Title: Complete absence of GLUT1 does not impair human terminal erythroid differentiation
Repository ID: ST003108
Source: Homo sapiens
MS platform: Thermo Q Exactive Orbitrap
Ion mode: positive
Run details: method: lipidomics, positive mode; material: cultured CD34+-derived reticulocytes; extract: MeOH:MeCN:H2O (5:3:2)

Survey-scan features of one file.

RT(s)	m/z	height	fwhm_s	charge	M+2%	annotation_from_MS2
18	612.9838	4.6e6	4	1	-
18	506.9369	4.5e6	5	1	41
18	679.0128	4.1e6	4	1	-
18	572.9658	3.8e6	5	-	-
18	464.9521	3.5e6	4	-	-
18	273.1668	3.4e6	5	-	-
18	588.9396	3.0e6	5	-	-
18	546.9551	2.5e6	4	-	-
18	654.9685	2.2e6	5	-	-
18	694.9866	2.2e6	4	-	-
18	761.0157	1.9e6	4	-	-
18	670.9422	1.9e6	5	-	-
18	522.9109	1.7e6	5	-	-
18	278.8989	1.7e6	5	-	-
18	426.9307	1.6e6	5	-	-
18	326.8732	1.4e6	6	-	-
18	628.9575	1.4e6	4	-	-
18	440.9075	1.4e6	5	-	-
18	590.9373	1.3e6	4	-	-
18	736.9713	1.3e6	4	-	-
18	342.8472	1.3e6	7	-	-
18	776.9891	1.3e6	4	-	-
18	604.9133	1.3e6	4	-	-
18	752.9448	1.2e6	4	-	-
18	574.9631	1.2e6	5	-	-
18	241.0082	1.1e6	7	-	-
18	686.9159	9.3e5	4	-	-
18	843.0188	8.9e5	4	-	-
18	710.9605	8.7e5	4	-	-
18	818.9744	8.3e5	4	-	-
18	292.8753	7.8e5	5	-	-
18	524.9074	7.8e5	4	-	-
18	672.9407	7.6e5	4	-	-
18	500.8627	7.3e5	5	-	-
18	389.0401	7.1e5	5	-	-
18	834.9471	6.3e5	4	-	-
18	858.9923	6.0e5	4	-	-
18	442.9046	6.0e5	4	-	-
18	492.9417	5.9e5	5	-	-
18	316.9199	5.9e5	5	-	-
18	344.9276	5.7e5	5	-	-
18	328.8703	5.1e5	6	-	-
18	468.8978	5.0e5	4	-	-
18	165.0133	4.8e5	8	-	-
18	562.9297	4.8e5	4	-	-
18	344.8443	4.5e5	5	-	-
18	182.9019	4.0e5	7	-	-
18	588.8561	4.0e5	4	-	-
18	253.1406	3.7e5	4	-	-
18	925.0212	3.6e5	4	-	-
18	320.8651	3.5e5	8	-	-
18	231.6506	3.3e5	5	-	-
18	314.9825	3.3e5	4	-	-
18	484.8713	3.2e5	4	-	-
18	254.9825	3.2e5	5	-	-
18	200.0405	2.5e5	6	-	-
20	202.9691	1.1e7	6	1	8
20	142.9479	2.9e6	14	-	-
20	136.9400	2.7e6	6	-	-
20	350.9177	2.4e6	6	-	-
20	218.9430	2.2e6	5	-	-
20	382.9489	1.9e6	5	-	-
20	366.8917	1.7e6	5	-	-
20	292.9591	1.6e6	4	-	-
20	196.8777	1.4e6	9	-	-
20	246.9330	1.3e6	6	-	-
20	226.9876	1.1e6	5	-	-
20	144.9273	1.0e6	4	-	-
20	128.9534	9.2e5	4	-	-
20	308.9331	9.2e5	4	-	-
20	262.9068	8.9e5	7	-	-
20	300.8625	7.0e5	6	-	-
20	328.9358	6.8e5	5	-	-
20	146.0187	6.0e5	6	-	-
20	242.9616	6.0e5	4	-	-
20	456.9653	5.9e5	4	-	-
20	344.9100	5.4e5	5	-	-
20	374.9623	5.3e5	4	-	-
20	382.8653	5.3e5	5	-	-
20	358.8209	5.0e5	6	-	-
20	538.9684	4.7e5	4	-	-
20	204.9224	3.7e5	6	-	-
20	160.9012	3.6e5	4	-	-
20	472.9396	3.6e5	4	-	-
20	309.1672	3.3e5	5	-	-
20	306.8703	3.2e5	6	-	-
20	554.9421	3.0e5	4	-	-
20	191.0764	2.7e5	6	-	-
20	364.8290	2.6e5	5	-	-
20	278.8805	2.3e5	5	-	-
21	267.0967	1.7e6	5	-	-
21	167.1040	4.1e5	4	-	-
21	158.9218	4.1e5	12	-	-
21	349.1616	2.6e5	5	-	-
21	315.1554	2.4e5	5	-	-
21	183.9745	2.3e5	6	-	-
21	379.1303	2.0e5	6	-	-
22	333.1668	2.9e6	6	1	-
22	355.1485	1.6e6	6	1	-
22	349.1408	9.7e5	5	-	-
22	371.1226	7.1e5	5	-	-
22	437.1518	6.7e5	5	-	-
22	293.1735	5.4e5	6	-	-
22	453.1256	3.6e5	5	-	-
22	519.1547	3.2e5	4	-	-
22	247.0037	2.5e5	18	-	-
22	329.0066	2.3e5	18	-	-
22	450.0179	1.9e5	10	-	-
22	551.9681	1.5e5	9	-	-
23	311.1848	3.3e6	5	-	-
23	379.1512	1.4e6	4	-	-
23	363.1773	5.8e5	4	-	-
23	209.1170	5.6e5	5	-	-	C12H17O3+
23	529.9859	2.8e5	13	-	-
23	397.1407	1.5e5	15	-	-
23	415.1513	1.3e5	12	-	-
25	295.1899	7.8e5	5	1	-
25	282.2037	6.1e5	4	-	-
25	228.1956	2.8e5	4	-	-
25	267.1224	2.6e5	5	-	-
25	428.0364	2.4e5	28	-	-
25	250.1775	1.8e5	8	-	-
25	166.0863	1.6e5	4	-	-
25	321.1668	1.6e5	4	-	-
26	339.1540	7.0e6	5	1	-
26	355.1278	2.2e6	5	1	-
26	289.1407	2.0e6	5	1	-
26	421.1568	1.5e6	5	1	-
26	437.1308	8.0e5	5	-	-
26	503.1600	6.6e5	5	-	-
26	317.1721	5.4e5	5	1	-
26	397.1125	5.2e5	5	-	-
26	305.1147	4.1e5	4	-	-
26	508.0028	3.5e5	36	-	-
26	519.1343	2.9e5	5	-	-
26	371.1015	2.3e5	6	-	-
26	585.1629	2.1e5	4	-	-
26	161.0960	1.7e5	5	-	-
26	333.1460	1.4e5	6	-	-
27	271.0889	1.0e6	4	-	-
27	235.1327	8.3e5	6	-	-
27	249.1483	6.4e5	5	-	-	C15H21O3+
27	426.3210	3.6e5	4	-	-
27	354.0954	2.3e5	4	-	-
27	373.2734	1.8e5	4	-	-
30	467.2039	4.4e5	5	1	-
30	257.1145	4.1e5	8	1	-
30	451.2089	2.3e5	5	-	-
30	451.2297	1.8e5	5	-	-
31	445.2329	7.4e5	5	1	-
31	425.1357	5.7e5	5	-	-
31	239.1276	4.7e5	5	-	-
31	423.1775	3.8e5	5	-	-
31	221.1172	2.4e5	5	-	-
31	344.9840	2.4e5	18	-	-
31	262.9817	1.8e5	18	-	-
31	140.1045	1.7e5	15	-	-
31	407.2038	1.6e5	7	-	-
31	154.1201	1.6e5	17	-	-
31	387.1798	1.5e5	4	-	-
31	303.1565	1.5e5	8	-	-
32	225.1484	1.8e6	4	1	-
32	247.1303	4.3e5	4	-	-
34	259.1693	1.3e5	5	-	-
35	367.1080	2.8e5	7	-	-
35	285.1061	1.9e5	9	-	-
35	179.1066	1.5e5	6	-	-
36	404.2193	9.0e5	4	1	-
36	341.1752	5.5e5	5	-	-
36	297.1491	3.6e5	4	-	-
36	289.1771	3.5e5	4	-	-
36	281.1746	1.7e5	5	-	-
37	366.2635	1.1e6	5	-	-	C21H36NO4+
37	425.3199	3.4e5	4	-	-
37	249.1847	1.6e5	19	1	-
39	323.1588	3.0e7	5	1	2
39	296.2216	1.8e7	5	1	2
39	601.3468	1.1e7	5	1	8
39	339.1328	1.0e7	5	1	7
39	623.3285	4.6e6	5	1	-
39	301.1768	4.5e6	5	1	-
39	317.1510	3.6e6	5	1	7
39	617.3206	3.2e6	5	1	-
39	639.3023	1.9e6	5	1	-
39	421.1357	1.6e6	8	1	4
39	167.0701	1.4e6	5	-	-
39	355.1066	1.1e6	5	1	12
39	381.1174	9.1e5	5	1	36
39	364.1853	7.4e5	5	-	-
39	443.1177	6.4e5	5	1	-
39	283.1900	5.7e5	5	-	-
39	149.0596	5.6e5	5	-	-
39	681.2869	5.0e5	5	-	-
39	227.1274	4.5e5	5	-	-
39	223.1326	4.5e5	5	-	-	C13H19O3+
39	705.3314	4.4e5	6	1	-
39	397.0914	4.3e5	5	1	36
39	361.1855	3.7e5	5	1	-
39	377.1629	3.3e5	5	-	-
39	376.1412	2.9e5	5	-	-
